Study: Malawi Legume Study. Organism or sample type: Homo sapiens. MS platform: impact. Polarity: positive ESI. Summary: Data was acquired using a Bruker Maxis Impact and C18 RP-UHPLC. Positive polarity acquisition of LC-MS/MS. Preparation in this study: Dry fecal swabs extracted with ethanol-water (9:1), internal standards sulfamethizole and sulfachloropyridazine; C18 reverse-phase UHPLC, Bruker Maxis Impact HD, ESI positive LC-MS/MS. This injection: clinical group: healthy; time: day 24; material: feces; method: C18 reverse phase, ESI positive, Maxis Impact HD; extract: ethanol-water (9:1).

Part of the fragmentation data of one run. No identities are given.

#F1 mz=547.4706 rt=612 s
90.9761:13 251.9922:21 298.3411:60 307.1080:19 345.2365:21 347.1863:12 393.2786:17 404.1649:17 414.9687:12 460.8930:25 474.2997:13 483.2672:12 488.9862:13 524.4088:11 534.4371:11 545.4025:28 545.4886:20 545.8852:11 545.9534:13 547.4724:100

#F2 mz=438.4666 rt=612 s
140.0797:3 147.0115:2 162.9974:4 165.0129:5 172.1618:3 190.0157:3 203.0529:3 212.9835:3 216.2237:3 227.9546:4 233.0226:4 237.1116:3 267.9801:3 271.9455:3 301.0050:3 302.0146:2 303.1505:2 309.1385:2 334.2158:3 368.3932:14 368.9896:4 370.3838:2 392.9627:2 394.0033:4 398.9685:2 400.9989:3 436.2633:7 436.3940:3 438.4635:100

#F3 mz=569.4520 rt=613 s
158.9625:2 191.1487:3 215.0933:3 222.9750:2 226.9559:8 282.3166:8 283.1649:3 287.1923:23 288.2003:4 289.1893:3 298.9702:3 321.1402:2 327.2238:46 328.2313:6 333.2008:2 362.9226:6 430.9054:9 445.3842:2 454.8745:2 501.0007:3 501.9897:2 530.5275:2 535.2523:4 537.2377:5 544.3434:3 548.4951:2 549.5526:3 561.9374:3 566.2241:4 566.3322:3 566.5715:2 567.3164:3 567.3630:3 567.4922:3 567.8420:3 569.4531:100

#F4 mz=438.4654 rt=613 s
90.9785:3 135.0061:2 188.9589:2 195.0945:2 202.0408:2 232.9858:2 234.9770:2 291.1563:2 304.9710:2 306.2147:2 308.9025:2 309.1030:3 323.8844:3 367.8845:5 368.3935:10 369.3900:6 377.1979:3 380.9833:2 396.9815:2 401.2647:2 416.9961:2 436.0027:2 436.1306:2 436.2784:2 436.3246:2 438.4655:100

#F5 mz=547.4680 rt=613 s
117.9614:4 175.0311:7 185.0318:6 281.2787:9 285.9571:4 296.3300:4 297.3287:4 298.3419:14 336.9933:8 343.1344:4 410.9277:4 414.3833:6 414.9522:5 423.1189:4 436.9681:5 462.2898:4 463.2219:4 478.9706:8 510.9894:4 511.2872:5 522.5833:4 545.3612:7 545.3956:8 545.4354:5 545.5304:3 547.4702:100

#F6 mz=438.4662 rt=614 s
101.0626:3 135.0053:3 158.9655:3 169.0818:3 170.0209:2 185.8808:2 190.0172:2 250.9653:2 264.1298:2 304.9902:2 325.2051:1 368.3875:13 369.1527:1 369.2668:2 370.2299:2 390.0734:3 424.4745:2 433.0012:2 438.4650:100

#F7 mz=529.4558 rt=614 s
90.9807:6 137.0928:2 147.0015:2 158.9583:4 194.8208:3 226.9517:11 227.9458:3 249.8397:3 285.2389:2 296.9910:3 362.9208:3 365.0113:2 485.3028:3 503.9736:3 527.2710:2 527.3485:2 527.4020:5 527.4361:3 527.6855:3 529.4570:100

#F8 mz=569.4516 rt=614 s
111.1174:5 132.9610:7 158.9631:7 196.0430:5 214.0549:5 224.1086:4 227.9646:7 232.2316:8 255.2402:5 264.2606:5 268.2967:9 268.9582:6 269.2585:5 282.3187:6 283.3135:11 284.2940:6 287.1884:35 294.9082:5 300.2761:6 301.2948:5 308.2325:5 310.3256:5 327.2242:27 328.2336:5 328.3188:4 430.8997:5 432.9796:7 530.9841:7 548.4955:4 550.5234:6 566.4975:4 566.5460:10 566.6210:7 567.3444:13 567.5612:4 569.4517:100

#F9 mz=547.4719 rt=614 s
123.1127:25 135.1161:16 145.0966:18 151.1179:19 178.0766:24 190.0173:19 212.0453:17 226.9460:16 243.9348:20 247.2482:18 279.2478:16 280.2616:46 297.1935:21 298.3422:40 305.0057:20 308.2961:20 394.1996:27 419.3938:15 430.8278:18 438.0847:24 481.2791:15 491.3665:17 492.2583:16 494.3227:28 506.9580:23 529.4673:17 533.3617:30 534.5361:19 544.3966:14 545.2510:14 545.3569:18 545.3892:43 545.4379:19 547.4666:100

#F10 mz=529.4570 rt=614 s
90.9748:3 97.8807:2 101.0598:2 127.0666:2 158.9576:2 176.1324:2 226.9530:5 243.2314:2 294.9415:1 336.1892:2 365.1302:2 379.1588:2 393.0356:1 458.2663:2 460.9106:1 479.8199:2 527.3992:5 527.4408:2 529.4556:100

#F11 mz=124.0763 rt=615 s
83.0605:75 84.0540:100 105.9580:97

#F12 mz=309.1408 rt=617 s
90.9757:40 97.1033:38 100.0846:40 139.9964:27 224.9802:48 249.1084:38 251.1708:27 268.2993:67 307.1914:100 307.2653:32 307.2964:50

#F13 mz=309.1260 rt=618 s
95.0481:8 100.0704:11 148.1700:8 163.0769:9 195.9606:5 307.1100:6 307.2145:5 309.1256:100

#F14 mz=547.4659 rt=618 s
107.9667:2 158.9688:5 179.9891:2 205.0364:2 209.0704:2 226.9508:2 229.2751:2 242.0508:2 261.1044:2 266.1706:3 280.2638:3 296.3410:4 298.3439:6 305.2475:2 331.9474:2 335.1744:2 354.8722:2 367.3206:2 373.2489:2 373.3434:2 381.9318:3 405.8098:2 425.9326:3 447.3428:3 451.8110:2 451.9254:2 471.3424:2 479.1891:2 502.3554:2 544.3338:3 545.3981:4 547.4679:100

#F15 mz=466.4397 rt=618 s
106.9621:3 136.1115:3 150.1246:3 162.1284:2 176.1412:3 190.9785:4 197.0763:6 325.2770:2 335.1837:3 346.7218:7 367.3187:3 404.3282:5 424.9493:3 426.9775:3 450.3813:3 463.4086:3 464.2732:3 464.3705:5 464.4251:13 466.4388:100

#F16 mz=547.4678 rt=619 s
97.1000:5 137.0483:6 144.9344:5 149.1250:4 157.0442:5 162.1200:4 184.2068:7 201.1644:4 213.1112:4 224.1474:4 226.9395:7 243.9431:6 295.8730:4 296.3275:8 297.1268:7 298.3413:20 321.2318:4 330.1138:4 357.1885:7 376.9363:6 402.1205:4 410.9316:6 412.0506:4 431.2647:7 455.9058:5 478.9000:4 481.2333:5 489.3900:4 495.0276:6 504.9771:5 525.4146:4 544.3647:7 545.3127:7 545.3639:11 545.4458:7 547.4669:100

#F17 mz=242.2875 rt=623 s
85.1021:100 153.1346:40 171.0908:20 175.1357:33 189.1107:26 209.0507:24 226.9032:37

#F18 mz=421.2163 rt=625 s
90.9771:20 120.9584:31 146.9796:25 164.9911:22 188.0675:19 203.0389:24 216.9058:15 221.0487:19 226.9487:23 321.1441:100 322.1434:22 360.2014:17 379.0310:17 417.4443:17 419.2390:20

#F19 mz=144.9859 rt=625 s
121.9658:100 122.9683:5 123.9636:6 131.9612:11
